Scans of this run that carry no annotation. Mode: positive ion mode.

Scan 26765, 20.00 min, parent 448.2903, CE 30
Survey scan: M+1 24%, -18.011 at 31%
88.112 [999]
94.988 [86]
102.128 [151]
188.987 [77]

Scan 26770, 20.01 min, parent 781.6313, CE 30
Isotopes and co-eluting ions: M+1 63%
109.101 [49]
118.123 [55]
184.074 [59]
446.759 [38]
491.413 [47]
519.442 [71]
533.456 [48]
541.424 [63]
555.441 [64]
781.632 [999]

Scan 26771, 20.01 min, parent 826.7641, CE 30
102.128 [999]
121.101 [659]
131.086 [539]
140.168 [400]
313.272 [519]
507.443 [464]
541.421 [491]
561.486 [636]

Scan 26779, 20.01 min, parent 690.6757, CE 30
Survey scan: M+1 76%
83.086 [737]
88.112 [563]
95.086 [999]
97.101 [864]
109.102 [669]
111.117 [501]
123.117 [543]
137.132 [522]
144.077 [295]
184.074 [401]
263.236 [449]
338.669 [300]
351.094 [365]

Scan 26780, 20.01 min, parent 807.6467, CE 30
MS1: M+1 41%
89.739 [78]
184.074 [95]
196.696 [51]
203.452 [53]
293.232 [57]
309.559 [52]
807.645 [999]

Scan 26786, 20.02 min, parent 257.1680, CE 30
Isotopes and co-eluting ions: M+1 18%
92.952 [108]
101.059 [114]
101.968 [89]
151.165 [98]
245.032 [92]
257.168 [999]

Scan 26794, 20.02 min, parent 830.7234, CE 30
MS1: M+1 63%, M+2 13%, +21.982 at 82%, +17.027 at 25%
93.070 [426]
95.086 [999]
96.089 [372]
109.101 [365]
121.102 [413]
135.117 [582]
184.073 [429]
232.750 [340]
532.441 [439]
533.451 [398]
534.461 [446]
560.477 [402]
561.481 [502]
571.471 [496]
573.477 [617]

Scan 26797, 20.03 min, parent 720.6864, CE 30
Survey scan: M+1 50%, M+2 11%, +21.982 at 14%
88.112 [999]
168.205 [575]
170.087 [658]
439.987 [644]
712.969 [691]

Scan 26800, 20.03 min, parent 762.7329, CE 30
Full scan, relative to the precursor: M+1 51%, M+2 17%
88.112 [999]

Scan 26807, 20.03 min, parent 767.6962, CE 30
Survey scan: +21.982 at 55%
81.070 [747]
95.085 [778]
102.128 [498]
123.117 [464]
208.814 [459]
357.315 [412]
509.449 [660]
510.456 [735]
523.469 [806]
524.464 [999]
538.474 [490]

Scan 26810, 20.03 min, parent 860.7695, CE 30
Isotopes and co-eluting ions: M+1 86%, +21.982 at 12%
102.128 [999]
123.117 [263]
184.074 [335]

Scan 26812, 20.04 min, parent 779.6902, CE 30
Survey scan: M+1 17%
102.128 [999]
361.201 [736]
521.448 [945]
702.488 [656]

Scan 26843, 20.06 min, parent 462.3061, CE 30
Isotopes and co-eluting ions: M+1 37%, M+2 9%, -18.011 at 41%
51.040 [143]
88.112 [999]
102.128 [601]
237.865 [151]

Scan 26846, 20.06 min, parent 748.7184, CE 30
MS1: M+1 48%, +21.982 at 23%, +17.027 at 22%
102.127 [999]
122.812 [138]
479.353 [175]

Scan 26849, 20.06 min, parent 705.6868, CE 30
74.477 [899]
76.078 [935]
85.140 [919]
102.128 [811]
145.066 [999]
250.515 [888]

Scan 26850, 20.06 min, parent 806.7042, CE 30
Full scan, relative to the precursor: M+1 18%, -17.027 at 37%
159.162 [569]
184.074 [999]
454.296 [578]
522.717 [576]

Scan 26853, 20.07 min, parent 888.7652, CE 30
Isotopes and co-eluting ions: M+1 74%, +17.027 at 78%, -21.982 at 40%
95.085 [605]
102.128 [858]
121.102 [717]
184.074 [610]
331.310 [528]
373.193 [498]
515.777 [561]
549.489 [821]
575.505 [999]
603.501 [656]

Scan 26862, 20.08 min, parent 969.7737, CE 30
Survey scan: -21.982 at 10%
117.949 [812]
133.101 [999]
184.073 [888]
196.916 [870]
334.995 [924]
397.913 [814]

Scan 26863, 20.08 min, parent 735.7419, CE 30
88.112 [999]
188.811 [226]
295.358 [190]
340.171 [214]

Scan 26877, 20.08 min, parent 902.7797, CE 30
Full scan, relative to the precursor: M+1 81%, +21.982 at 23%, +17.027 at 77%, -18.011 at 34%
95.086 [439]
153.836 [301]
184.074 [615]
589.520 [999]
603.504 [845]
617.521 [550]
791.364 [300]

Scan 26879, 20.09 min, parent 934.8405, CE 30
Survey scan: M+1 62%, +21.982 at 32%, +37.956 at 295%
136.127 [919]
358.616 [999]
582.408 [960]

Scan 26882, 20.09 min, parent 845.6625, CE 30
93.963 [81]
151.942 [60]
184.074 [84]
370.000 [57]
470.543 [59]
569.451 [75]
706.755 [57]
845.661 [999]

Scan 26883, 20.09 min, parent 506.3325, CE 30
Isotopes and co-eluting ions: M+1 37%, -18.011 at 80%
59.631 [95]
88.112 [999]
102.128 [190]

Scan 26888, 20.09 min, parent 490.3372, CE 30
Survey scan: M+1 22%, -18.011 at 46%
80.031 [125]
88.112 [999]
102.128 [219]
389.851 [110]

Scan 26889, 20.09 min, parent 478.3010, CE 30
88.112 [999]

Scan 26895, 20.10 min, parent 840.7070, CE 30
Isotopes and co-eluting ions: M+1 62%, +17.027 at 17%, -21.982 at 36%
91.054 [587]
93.070 [519]
95.086 [999]
97.101 [396]
107.085 [508]
109.101 [685]
119.085 [520]
121.101 [876]
123.116 [365]
131.086 [415]
133.102 [418]
135.117 [465]
149.133 [281]
161.133 [517]
162.136 [495]
184.073 [307]
201.163 [346]
241.193 [324]
298.248 [277]
325.273 [390]
522.456 [507]
523.464 [359]
548.480 [571]
549.478 [573]
556.447 [280]
557.448 [490]
584.479 [311]
585.481 [395]

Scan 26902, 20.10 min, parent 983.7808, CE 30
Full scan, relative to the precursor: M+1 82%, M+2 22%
310.311 [999]
575.544 [487]
576.549 [993]

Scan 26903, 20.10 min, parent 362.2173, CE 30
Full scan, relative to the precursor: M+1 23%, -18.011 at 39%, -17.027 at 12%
71.036 [322]
81.053 [313]
88.112 [999]
289.790 [282]

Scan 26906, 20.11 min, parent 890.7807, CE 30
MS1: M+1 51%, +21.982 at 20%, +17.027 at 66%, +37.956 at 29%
95.085 [359]
121.101 [424]
184.075 [494]
265.253 [406]
441.100 [322]
575.502 [818]
587.514 [390]
605.515 [999]
626.345 [376]

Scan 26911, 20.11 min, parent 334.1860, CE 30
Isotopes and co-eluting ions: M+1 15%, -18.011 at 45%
97.064 [999]
101.060 [951]
203.257 [731]
276.000 [829]

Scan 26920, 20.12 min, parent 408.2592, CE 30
61.025 [731]
88.112 [983]
89.060 [713]
133.087 [999]
372.344 [709]

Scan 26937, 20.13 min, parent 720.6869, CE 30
76.871 [815]
88.112 [953]
95.967 [999]
157.163 [898]

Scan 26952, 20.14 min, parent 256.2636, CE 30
67.502 [81]
177.406 [91]
194.009 [183]
246.288 [80]
256.263 [999]

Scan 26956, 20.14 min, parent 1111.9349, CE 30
118.122 [398]
292.140 [375]
310.308 [515]
617.552 [999]
738.614 [388]
1104.356 [488]

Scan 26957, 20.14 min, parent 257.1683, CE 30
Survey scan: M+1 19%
145.990 [90]
158.904 [104]
257.167 [999]

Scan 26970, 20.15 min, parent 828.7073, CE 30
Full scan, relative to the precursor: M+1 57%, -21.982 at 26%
93.070 [670]
95.085 [857]
107.085 [613]
109.101 [899]
117.070 [380]
119.085 [484]
121.102 [999]
123.117 [389]
131.086 [535]
133.101 [550]
135.117 [941]
136.121 [371]
163.148 [439]
184.075 [409]
509.455 [453]
510.463 [460]
511.463 [544]
534.458 [531]
535.459 [714]
537.473 [408]
543.437 [374]
544.443 [491]
545.445 [440]
562.495 [365]
563.500 [486]
564.491 [399]
586.488 [471]
587.497 [411]

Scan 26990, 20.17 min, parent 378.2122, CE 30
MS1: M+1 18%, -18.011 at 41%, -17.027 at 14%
74.096 [378]
88.112 [999]
99.045 [378]
196.250 [311]
234.159 [322]
329.277 [336]

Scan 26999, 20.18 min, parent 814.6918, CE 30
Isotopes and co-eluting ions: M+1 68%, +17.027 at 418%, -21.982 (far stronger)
95.086 [410]
97.101 [484]
121.101 [500]
184.073 [999]
320.278 [417]
529.423 [490]
547.473 [907]
549.492 [703]
730.811 [464]
745.800 [400]

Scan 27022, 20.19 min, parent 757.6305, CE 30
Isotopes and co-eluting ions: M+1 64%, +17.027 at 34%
512.941 [147]
715.402 [140]
740.332 [155]
757.626 [999]

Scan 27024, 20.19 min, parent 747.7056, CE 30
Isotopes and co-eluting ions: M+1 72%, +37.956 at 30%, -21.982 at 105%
88.112 [999]
89.059 [306]
132.128 [219]
133.086 [299]

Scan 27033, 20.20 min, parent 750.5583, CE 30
88.112 [999]
102.128 [23]

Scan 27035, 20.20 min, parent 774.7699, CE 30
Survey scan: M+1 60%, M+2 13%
88.112 [999]
184.074 [51]

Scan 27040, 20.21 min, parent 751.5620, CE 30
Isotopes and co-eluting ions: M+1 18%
88.112 [999]
89.115 [103]
95.086 [37]
369.448 [25]
467.414 [38]
575.827 [25]

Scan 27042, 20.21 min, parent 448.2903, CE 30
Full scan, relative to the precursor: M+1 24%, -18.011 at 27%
88.112 [999]
102.128 [139]
151.967 [81]
397.007 [76]

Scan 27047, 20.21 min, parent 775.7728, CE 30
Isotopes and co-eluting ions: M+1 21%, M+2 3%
83.888 [34]
88.112 [999]
89.116 [84]
95.106 [31]
102.128 [36]
184.074 [65]
212.870 [29]
519.438 [46]
547.479 [37]
700.232 [32]
723.580 [34]
736.161 [33]

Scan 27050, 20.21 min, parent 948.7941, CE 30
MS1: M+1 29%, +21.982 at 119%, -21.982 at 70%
148.867 [708]
209.260 [999]
546.398 [793]

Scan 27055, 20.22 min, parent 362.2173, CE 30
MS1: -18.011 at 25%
59.225 [326]
88.112 [999]
88.797 [312]
131.268 [337]
139.409 [413]
188.769 [338]
220.568 [335]

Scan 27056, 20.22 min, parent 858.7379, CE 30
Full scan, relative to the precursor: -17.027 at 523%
97.169 [830]
122.498 [871]
143.600 [963]
477.638 [999]
748.535 [903]

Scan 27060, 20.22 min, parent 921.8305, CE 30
105.069 [809]
107.085 [990]
107.949 [778]
108.090 [589]
109.101 [916]
119.086 [704]
283.350 [612]
331.259 [535]
464.799 [629]
601.509 [999]
604.531 [770]
747.713 [728]

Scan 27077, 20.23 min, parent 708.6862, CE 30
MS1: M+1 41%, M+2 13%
75.041 [335]
81.963 [348]
143.004 [356]
495.267 [807]
551.327 [821]
607.393 [999]
684.808 [367]

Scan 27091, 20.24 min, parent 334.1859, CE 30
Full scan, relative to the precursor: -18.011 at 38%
51.864 [799]
52.389 [733]
78.412 [761]
113.061 [999]
120.130 [799]

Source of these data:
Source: Caenorhabditis elegans
Acquired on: Thermo Orbitrap ID-X Tribrid
Method: positive mode lipidomics, C18
Material: whole worms (day 1 adults)
Time: day 1 adult
Medium: NGM plates with OP50, 51 mM NaCl
Genotype: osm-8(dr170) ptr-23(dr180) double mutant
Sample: sample source: C.Elegans tissue
Study: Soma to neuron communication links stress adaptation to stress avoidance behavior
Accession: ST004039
